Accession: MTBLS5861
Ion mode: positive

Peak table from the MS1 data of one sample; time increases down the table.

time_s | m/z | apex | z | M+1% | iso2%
931 | 566.5555 | 4.5e4 | 1 | 38 | -
931 | 767.7319 | 3.6e4 | 1 | 53 | -
931 | 1097.9701 | 3.5e4 | 1 | 97 | 70
931 | 962.9144 | 3.3e4 | 1 | 93 | -
931 | 799.7588 | 3.0e4 | 1 | 64 | -
931 | 852.8282 | 2.9e4 | - | - | -
931 | 732.7380 | 2.8e4 | - | - | -
931 | 536.5294 | 2.7e4 | - | - | -
931 | 1052.9820 | 2.3e4 | - | - | -
932 | 1038.9826 | 3.9e4 | 1 | 78 | -
932 | 677.6272 | 3.1e4 | - | - | -
932 | 942.9233 | 2.9e4 | - | - | -
932 | 631.6411 | 2.7e4 | - | - | -
932 | 1056.9853 | 2.4e4 | - | - | -
934 | 761.7442 | 1.4e5 | - | - | -
934 | 397.4180 | 1.1e5 | - | - | -
934 | 397.4407 | 6.6e4 | - | - | -
934 | 717.7163 | 6.6e4 | 1 | 49 | -
934 | 994.9571 | 6.3e4 | 1 | 78 | -
934 | 749.7762 | 5.5e4 | - | - | -
934 | 922.8860 | 4.6e4 | 1 | 76 | -
934 | 790.7707 | 4.1e4 | 1 | 71 | 47
934 | 746.7524 | 4.0e4 | - | - | -
934 | 824.8320 | 3.7e4 | - | - | -
934 | 928.9100 | 3.4e4 | - | - | -
934 | 934.8838 | 3.2e4 | - | - | -
934 | 640.5995 | 3.1e4 | - | - | -
934 | 919.8452 | 3.0e4 | - | - | -
934 | 897.8674 | 2.7e4 | - | - | -
934 | 878.8525 | 2.5e4 | 1 | 72 | -
934 | 548.5440 | 2.5e4 | - | - | -
936 | 614.5731 | 1.3e5 | 1 | 46 | 17
936 | 675.7052 | 8.9e4 | 1 | 55 | -
936 | 411.3935 | 6.0e4 | 1 | 29 | -
936 | 217.1962 | 5.1e4 | - | - | -
936 | 203.1804 | 5.1e4 | - | - | -
936 | 1021.9737 | 4.7e4 | 1 | 73 | 69
936 | 161.1330 | 4.6e4 | - | - | -
936 | 149.1330 | 4.6e4 | - | - | -
936 | 818.8368 | 4.6e4 | 1 | 67 | -
936 | 1020.9725 | 4.4e4 | - | - | -
936 | 850.7918 | 4.4e4 | - | - | -
936 | 1070.9865 | 4.3e4 | 1 | 98 | -
936 | 717.7488 | 4.0e4 | 1 | 60 | -
936 | 701.7209 | 3.7e4 | 1 | 54 | -
936 | 135.1172 | 3.6e4 | - | - | -
936 | 243.2121 | 3.6e4 | - | - | -
936 | 900.8831 | 3.4e4 | - | - | -
936 | 189.1647 | 3.3e4 | - | - | -
936 | 862.8610 | 3.3e4 | 1 | 69 | -
936 | 964.9295 | 3.3e4 | 1 | 87 | 60
936 | 257.2277 | 3.1e4 | - | - | -
936 | 892.8723 | 3.0e4 | - | - | -
936 | 991.8757 | 2.9e4 | 1 | 78 | -
936 | 875.8655 | 2.8e4 | - | - | -
936 | 147.1172 | 2.7e4 | - | - | -
936 | 742.7196 | 2.7e4 | - | - | -
936 | 263.2383 | 2.6e4 | - | - | -
936 | 175.1488 | 2.5e4 | - | - | -
936 | 437.4162 | 2.5e4 | - | - | -
936 | 1029.9595 | 2.4e4 | - | - | -
936 | 729.7499 | 2.3e4 | - | - | -
936 | 1012.9675 | 2.3e4 | 1 | 84 | -
936 | 1078.9851 | 2.3e4 | - | - | -
936 | 281.2488 | 2.3e4 | - | - | -
936 | 1111.9886 | 2.3e4 | 1 | 94 | -
936 | 977.9336 | 2.3e4 | - | - | -
938 | 775.7937 | 1.5e5 | 1 | 72 | -
938 | 876.8065 | 8.0e4 | - | - | -
938 | 877.8095 | 7.3e4 | 1 | 70 | -
938 | 369.3860 | 6.0e4 | - | - | -
938 | 369.4070 | 5.7e4 | - | - | -
938 | 667.6432 | 4.6e4 | - | - | -
938 | 385.3836 | 4.2e4 | - | - | -
938 | 760.7663 | 3.5e4 | - | - | -
938 | 792.8224 | 2.9e4 | - | - | -
938 | 948.9053 | 2.8e4 | - | - | -
938 | 1032.9793 | 2.8e4 | 1 | 80 | -
938 | 1007.9499 | 2.5e4 | - | - | -
938 | 665.6283 | 2.3e4 | - | - | -
938 | 869.8375 | 2.3e4 | - | - | -
939 | 750.7733 | 1.7e5 | 1 | 44 | -
939 | 612.5737 | 9.7e4 | 1 | 49 | -
939 | 801.8101 | 7.2e4 | 1 | 66 | -
939 | 902.8230 | 5.4e4 | 1 | 73 | -
939 | 1046.9944 | 4.1e4 | - | - | -
939 | 787.7626 | 3.5e4 | - | - | -
939 | 835.8286 | 3.0e4 | - | - | -
939 | 836.8363 | 2.8e4 | 1 | 62 | 100
939 | 1076.9764 | 2.7e4 | - | - | -
939 | 765.7070 | 2.3e4 | - | - | -
941 | 357.3019 | 1.5e5 | 1 | 23 | -
941 | 749.7437 | 1.4e5 | - | - | -
941 | 827.8265 | 1.4e5 | 1 | 62 | -
941 | 924.8655 | 1.3e5 | 1 | 69 | -
941 | 907.8382 | 1.1e5 | 1 | 66 | 34
941 | 623.6337 | 8.5e4 | - | - | -
941 | 913.8982 | 6.5e4 | 1 | 83 | -
941 | 819.7647 | 6.4e4 | 1 | 59 | 28
941 | 623.6670 | 5.7e4 | - | - | -
941 | 904.8744 | 5.4e4 | 1 | 68 | -
941 | 906.8886 | 4.2e4 | 1 | 83 | -
941 | 982.9541 | 3.8e4 | 1 | 72 | -
941 | 912.8791 | 2.9e4 | - | - | -
943 | 1013.7510 | 1.7e5 | 1 | 74 | 28
943 | 871.8559 | 1.2e5 | 1 | 62 | -
943 | 887.8788 | 4.6e4 | - | - | -
943 | 986.9526 | 4.6e4 | 1 | 74 | -
943 | 651.6665 | 4.0e4 | 1 | 52 | -
943 | 930.8912 | 3.0e4 | 1 | 66 | -
943 | 867.8190 | 2.8e4 | 1 | 79 | -
943 | 945.7947 | 2.6e4 | 1 | 71 | -
943 | 913.8468 | 2.5e4 | - | - | -
943 | 641.5747 | 2.5e4 | - | - | -
944 | 934.9202 | 5.4e4 | 1 | 66 | 57
944 | 870.8687 | 4.1e4 | - | - | -
944 | 812.8249 | 3.8e4 | - | - | -
944 | 565.4285 | 3.1e4 | - | - | -
944 | 879.8522 | 3.0e4 | - | - | -
944 | 1167.9976 | 2.9e4 | 1 | 91 | -
944 | 970.9192 | 2.3e4 | - | - | -
946 | 810.7971 | 4.4e4 | - | - | -
946 | 1065.0003 | 4.0e4 | 1 | 79 | -
946 | 949.9124 | 3.2e4 | - | - | -
946 | 953.8901 | 2.9e4 | 1 | 92 | 72
946 | 679.6427 | 2.9e4 | - | - | -
946 | 1097.0073 | 2.8e4 | 1 | 89 | -
946 | 739.7032 | 2.3e4 | - | - | -
948 | 1008.9737 | 7.1e4 | 1 | 76 | -
948 | 942.9264 | 6.3e4 | - | - | -
948 | 815.7514 | 6.3e4 | 1 | 62 | -
948 | 759.7638 | 5.8e4 | - | - | -
948 | 978.9483 | 5.2e4 | - | - | -
948 | 960.9372 | 4.9e4 | 1 | 72 | -
948 | 693.6597 | 4.4e4 | - | - | -
948 | 453.4328 | 3.7e4 | - | - | -
948 | 694.6677 | 3.6e4 | - | - | -
948 | 988.9465 | 3.2e4 | 1 | 77 | -
948 | 1027.9799 | 2.9e4 | - | - | -
948 | 757.7820 | 2.9e4 | 1 | 61 | -
948 | 1026.9836 | 2.7e4 | - | - | -
948 | 1085.0238 | 2.7e4 | 1 | 95 | -
948 | 680.6510 | 2.4e4 | 1 | 68 | -
949 | 773.7787 | 1.2e5 | 1 | 56 | -
949 | 1066.9208 | 5.4e4 | 1 | 69 | 37
949 | 285.2453 | 5.3e4 | - | - | -
949 | 689.7205 | 4.3e4 | 1 | 53 | -
949 | 744.7362 | 3.4e4 | - | - | -
949 | 772.7660 | 3.3e4 | - | - | -
949 | 1048.9850 | 2.7e4 | - | - | -
949 | 715.7362 | 2.7e4 | 1 | 65 | -
951 | 801.7753 | 1.0e5 | 1 | 60 | -
951 | 770.7508 | 3.8e4 | - | - | -
951 | 847.8318 | 3.1e4 | 1 | 70 | -
951 | 982.9275 | 3.0e4 | - | - | -
951 | 1035.9935 | 2.9e4 | 1 | 86 | -
951 | 1079.0160 | 2.4e4 | 1 | 72 | 87
951 | 755.7686 | 2.3e4 | 1 | 67 | -
953 | 789.8088 | 4.2e4 | - | - | -
953 | 973.9215 | 3.1e4 | 1 | 88 | -
953 | 1100.0166 | 3.1e4 | - | - | -
953 | 859.8593 | 2.7e4 | - | - | -
953 | 918.8927 | 2.6e4 | 1 | 73 | -
953 | 1030.9755 | 2.6e4 | - | - | -
953 | 818.8013 | 2.4e4 | - | - | -
954 | 763.7586 | 9.8e4 | - | - | -
954 | 790.8061 | 7.4e4 | 1 | 51 | -
954 | 990.9453 | 6.2e4 | 1 | 79 | -
954 | 996.9730 | 6.0e4 | 1 | 78 | -
954 | 841.8421 | 5.4e4 | 1 | 64 | 47
954 | 1073.0129 | 5.3e4 | 1 | 87 | -
954 | 830.7192 | 4.6e4 | - | - | -
954 | 616.3493 | 2.8e4 | - | - | -
954 | 1006.9561 | 2.6e4 | - | - | -
954 | 955.9326 | 2.6e4 | - | - | -
954 | 926.8976 | 2.5e4 | - | - | -
954 | 1102.0202 | 2.3e4 | - | - | -
954 | 911.8981 | 2.3e4 | - | - | -
956 | 407.3695 | 1.1e5 | 1 | 33 | -
956 | 885.8890 | 7.5e4 | 1 | 55 | -
956 | 884.8858 | 6.8e4 | - | - | -
956 | 803.7839 | 6.7e4 | 1 | 60 | -
956 | 826.8407 | 6.1e4 | - | - | -
956 | 867.8633 | 6.0e4 | 1 | 69 | 46
956 | 669.6587 | 5.6e4 | 1 | 52 | -
956 | 819.7271 | 3.7e4 | 1 | 61 | -
956 | 1091.0131 | 3.4e4 | 1 | 73 | -
956 | 1001.9712 | 2.9e4 | - | - | -
956 | 920.9042 | 2.7e4 | 1 | 86 | -
956 | 1063.9931 | 2.7e4 | - | - | -
956 | 927.9122 | 2.5e4 | - | - | -
956 | 1095.0824 | 2.5e4 | - | - | -
956 | 947.8820 | 2.4e4 | - | - | -
958 | 888.8797 | 5.8e4 | 1 | 74 | -
958 | 857.7432 | 5.4e4 | 1 | 62 | 41
958 | 619.6419 | 4.2e4 | 1 | 54 | -
958 | 904.9069 | 4.0e4 | 1 | 66 | -
958 | 948.9358 | 3.7e4 | - | - | -
958 | 827.7907 | 3.0e4 | 1 | 64 | 96
959 | 1022.9895 | 1.4e5 | 1 | 75 | -
959 | 1099.0372 | 5.9e4 | 1 | 78 | 56
959 | 974.9558 | 3.7e4 | 1 | 83 | -
959 | 777.8063 | 3.1e4 | - | - | -
959 | 405.3540 | 3.0e4 | - | - | -
959 | 950.9252 | 2.9e4 | - | - | -
959 | 972.9475 | 2.8e4 | - | - | -
959 | 983.9398 | 2.4e4 | - | - | -
961 | 1049.0056 | 1.6e5 | 1 | 76 | -
961 | 789.7750 | 1.2e5 | 1 | 74 | -
961 | 956.9421 | 6.9e4 | 1 | 71 | -
961 | 795.7647 | 3.2e4 | 1 | 58 | -
961 | 1062.9916 | 3.1e4 | - | - | -
961 | 1005.9706 | 2.4e4 | - | - | -
963 | 831.7265 | 1.0e5 | 1 | 55 | 27
963 | 729.7525 | 7.1e4 | 1 | 57 | -
963 | 415.3594 | 5.7e4 | 1 | 33 | -
963 | 1040.9958 | 3.7e4 | 1 | 80 | -
963 | 1089.0035 | 3.5e4 | 1 | 85 | -
963 | 1125.0656 | 3.4e4 | 1 | 97 | -
963 | 1019.9073 | 3.2e4 | 1 | 71 | -
963 | 878.8248 | 2.5e4 | - | - | -
963 | 830.8408 | 2.5e4 | - | - | -
965 | 921.7534 | 7.1e4 | 1 | 71 | 30
965 | 803.8250 | 5.3e4 | 1 | 73 | 70
965 | 645.6585 | 3.9e4 | 1 | 54 | -
965 | 938.7804 | 2.7e4 | 1 | 77 | -
965 | 1117.0217 | 2.4e4 | - | - | -
966 | 703.7366 | 8.5e4 | 1 | 54 | 21
966 | 787.7953 | 5.4e4 | 1 | 63 | -
966 | 867.8224 | 4.3e4 | 1 | 76 | -
966 | 866.8740 | 4.1e4 | - | - | -
966 | 905.8396 | 3.8e4 | - | - | -
966 | 815.7927 | 3.2e4 | 1 | 70 | -
966 | 904.8397 | 2.9e4 | - | - | -
966 | 1013.7515 | 2.7e4 | 1 | 75 | -
966 | 1046.0020 | 2.6e4 | - | - | -
966 | 642.6051 | 2.3e4 | 1 | 51 | -
968 | 777.7746 | 8.6e4 | - | - | -
968 | 695.6744 | 8.3e4 | 1 | 62 | -
968 | 1075.0221 | 7.4e4 | 1 | 80 | 56
968 | 1109.0992 | 5.2e4 | 1 | 81 | 39
968 | 1067.0155 | 5.1e4 | 1 | 78 | -
968 | 411.3644 | 4.7e4 | - | - | -
968 | 932.9059 | 3.2e4 | 1 | 79 | -
968 | 998.9674 | 2.3e4 | 1 | 97 | -
970 | 957.8516 | 1.8e5 | 1 | 68 | 26
970 | 952.8971 | 1.2e5 | 1 | 73 | -
970 | 881.8741 | 1.0e5 | 1 | 65 | -
970 | 651.6666 | 9.9e4 | 1 | 46 | -
970 | 855.8581 | 9.7e4 | 1 | 68 | -
970 | 935.8696 | 8.5e4 | 1 | 67 | -
970 | 651.7006 | 6.6e4 | - | - | -
970 | 1010.9887 | 6.3e4 | 1 | 75 | -
970 | 1040.8127 | 6.0e4 | 1 | 84 | 41
970 | 1196.0275 | 5.5e4 | 1 | 88 | 53
970 | 679.6290 | 3.7e4 | - | - | -
970 | 941.9279 | 3.1e4 | - | - | -
970 | 680.6347 | 3.0e4 | - | - | -
970 | 973.8260 | 2.8e4 | 1 | 69 | -
970 | 669.6069 | 2.5e4 | - | - | -
970 | 895.8528 | 2.4e4 | 1 | 87 | -
970 | 941.8783 | 2.3e4 | - | - | -
970 | 624.5687 | 2.3e4 | - | - | -
970 | 1105.0352 | 2.3e4 | - | - | -
971 | 898.9004 | 1.7e5 | 1 | 87 | 43
971 | 1014.9845 | 9.9e4 | 1 | 76 | -
971 | 984.9729 | 6.5e4 | - | - | -
971 | 706.6988 | 5.3e4 | 1 | 56 | -
971 | 938.9416 | 4.2e4 | 1 | 76 | -
971 | 915.9084 | 3.6e4 | - | - | -
971 | 1113.0598 | 2.5e4 | 1 | 89 | -
971 | 1092.0430 | 2.5e4 | - | - | -
971 | 1013.9889 | 2.4e4 | - | - | -
973 | 962.9527 | 1.4e5 | 1 | 68 | 29
973 | 1135.8613 | 1.2e5 | 1 | 80 | 36
973 | 847.7953 | 1.2e5 | 1 | 68 | 27
973 | 918.9216 | 1.0e5 | 1 | 53 | -
973 | 902.8993 | 3.7e4 | 1 | 61 | -
973 | 1093.0305 | 3.7e4 | 1 | 79 | -
973 | 1125.0396 | 2.5e4 | 1 | 87 | 56
973 | 682.6519 | 2.3e4 | - | - | -
975 | 988.9687 | 1.0e5 | 1 | 70 | -
975 | 1006.9807 | 7.5e4 | 1 | 72 | -
975 | 1037.0054 | 5.3e4 | 1 | 75 | -
975 | 671.6739 | 4.2e4 | 1 | 53 | -
975 | 678.6808 | 4.0e4 | 1 | 57 | -
975 | 857.8693 | 3.5e4 | - | - | -
975 | 1078.0228 | 3.0e4 | - | - | -
975 | 1019.9845 | 2.9e4 | - | - | -
975 | 840.8556 | 2.9e4 | - | - | -
975 | 1119.0345 | 2.6e4 | 1 | 93 | -
975 | 604.6070 | 2.3e4 | - | - | -
976 | 425.4007 | 1.3e5 | 1 | 30 | -
976 | 453.4330 | 1.1e5 | 1 | 34 | -
976 | 655.6794 | 5.1e4 | 1 | 51 | -
976 | 843.7843 | 4.1e4 | 1 | 72 | -
976 | 717.7524 | 4.0e4 | 1 | 57 | -
976 | 1064.0235 | 3.4e4 | - | - | -
976 | 1103.0410 | 3.1e4 | - | - | -
976 | 838.8310 | 2.8e4 | - | - | -
976 | 865.8466 | 2.7e4 | 1 | 54 | -
978 | 743.7682 | 4.6e4 | 1 | 58 | -
978 | 637.6682 | 4.2e4 | 1 | 54 | -
978 | 785.8145 | 3.7e4 | 1 | 53 | -
978 | 839.8354 | 2.8e4 | - | - | -
978 | 783.7630 | 2.6e4 | - | - | -
980 | 801.8105 | 1.1e5 | 1 | 58 | -
980 | 721.6911 | 9.9e4 | 1 | 60 | -
980 | 1087.0413 | 3.5e4 | 1 | 81 | 79
980 | 1055.0119 | 2.9e4 | 1 | 90 | -
980 | 859.8702 | 2.4e4 | - | - | -
981 | 759.7996 | 1.7e5 | 1 | 56 | -
981 | 761.7808 | 1.3e5 | 1 | 48 | 17
981 | 829.8082 | 7.9e4 | 1 | 55 | -
981 | 1101.0529 | 5.6e4 | 1 | 86 | -
981 | 1065.0127 | 3.7e4 | 1 | 77 | -
981 | 1012.9803 | 3.2e4 | 1 | 84 | -
983 | 1025.0053 | 1.6e5 | 1 | 76 | 31
983 | 1123.1152 | 4.7e4 | 1 | 85 | 41
983 | 1056.9961 | 4.3e4 | 1 | 88 | -
983 | 1031.9847 | 2.6e4 | - | - | -
983 | 811.8297 | 2.5e4 | 1 | 59 | -
985 | 1021.9504 | 7.2e4 | 1 | 77 | -
985 | 1069.0309 | 6.4e4 | 1 | 79 | -
985 | 1127.0836 | 5.6e4 | 1 | 83 | 54
985 | 791.7913 | 5.3e4 | - | - | -
985 | 1038.9869 | 4.3e4 | 1 | 82 | -
985 | 1091.0206 | 4.3e4 | 1 | 82 | -
985 | 819.8394 | 3.1e4 | - | - | -
986 | 792.8202 | 1.1e5 | 1 | 56 | 20
986 | 998.9894 | 8.4e4 | 1 | 77 | -
986 | 1030.0027 | 4.6e4 | 1 | 70 | -
988 | 912.9163 | 1.8e5 | 1 | 71 | 29
988 | 976.9680 | 6.0e4 | 1 | 73 | -
988 | 916.9130 | 4.3e4 | 1 | 77 | -
988 | 819.6915 | 3.9e4 | 1 | 58 | -
988 | 954.9302 | 2.7e4 | - | - | -
988 | 847.7603 | 2.7e4 | - | - | -
988 | 682.6967 | 2.5e4 | - | - | -
988 | 819.8034 | 7.2e4 | 1 | 52 | 29
988 | 831.8057 | 7.2e4 | 1 | 62 | -
988 | 932.9401 | 4.0e4 | 1 | 68 | -
988 | 854.8680 | 3.5e4 | - | - | -
988 | 681.6960 | 3.2e4 | - | - | -
990 | 984.9741 | 1.7e5 | 1 | 71 | 30
990 | 697.6902 | 1.1e5 | 1 | 54 | -
990 | 1002.9847 | 7.2e4 | 1 | 72 | -
990 | 1020.9974 | 5.1e4 | 1 | 79 | 43
990 | 1019.9801 | 2.9e4 | - | - | -
990 | 861.8160 | 2.5e4 | 1 | 69 | 74
990 | 399.3994 | 2.4e4 | - | - | -
992 | 1077.0371 | 1.4e5 | 1 | 79 | -
992 | 647.6737 | 1.3e5 | 1 | 52 | 16
992 | 818.8212 | 6.4e4 | - | - | -
992 | 1117.0310 | 3.0e4 | 1 | 84 | -
992 | 880.8415 | 2.9e4 | - | - | -
992 | 1080.0408 | 2.7e4 | - | - | -
992 | 1153.1002 | 2.7e4 | 1 | 89 | 64
992 | 1096.0459 | 2.7e4 | - | - | -
993 | 1059.0064 | 1.0e5 | 1 | 83 | -
993 | 817.8061 | 7.7e4 | - | - | -
993 | 831.8556 | 4.6e4 | 1 | 66 | -
995 | 757.7843 | 1.0e5 | 1 | 58 | -
995 | 1041.9827 | 3.7e4 | - | - | -
995 | 489.5058 | 3.6e4 | - | - | -
997 | 894.9050 | 7.3e4 | 1 | 81 | -
997 | 731.7680 | 4.9e4 | 1 | 55 | -
997 | 1103.0552 | 3.0e4 | 1 | 85 | -
997 | 854.8504 | 2.6e4 | - | - | -
997 | 933.8716 | 2.6e4 | 1 | 57 | -
998 | 673.6898 | 1.6e5 | 1 | 49 | 15
998 | 1224.0586 | 8.9e4 | 1 | 92 | 43
998 | 1137.1309 | 6.2e4 | 1 | 83 | 38
998 | 895.8536 | 3.2e4 | 1 | 66 | -
998 | 1026.9882 | 3.0e4 | 1 | 91 | -
998 | 263.2384 | 2.4e4 | - | - | -
1000 | 1039.0193 | 5.3e4 | 1 | 86 | 51
1000 | 645.6945 | 2.8e4 | 1 | 49 | -
1002 | 1043.0142 | 7.2e4 | - | - | -
1002 | 1013.0041 | 6.2e4 | 1 | 71 | -
1002 | 679.6277 | 6.2e4 | 1 | 66 | -
1002 | 805.8070 | 5.9e4 | 1 | 68 | -
1002 | 945.8900 | 3.9e4 | 1 | 70 | -
1003 | 723.7058 | 1.8e5 | 1 | 55 | -
1003 | 990.9845 | 1.4e5 | 1 | 71 | 30
1003 | 657.6949 | 8.5e4 | 1 | 53 | -
1003 | 966.9250 | 2.9e4 | 1 | 79 | -
1003 | 671.7098 | 2.5e4 | 1 | 53 | -
1005 | 946.9568 | 7.9e4 | 1 | 69 | 39
1007 | 1035.0118 | 8.7e4 | 1 | 73 | -
1007 | 734.7268 | 4.4e4 | - | - | -
1010 | 453.4331 | 1.8e5 | 1 | 32 | -
1010 | 425.3998 | 3.8e4 | - | - | -
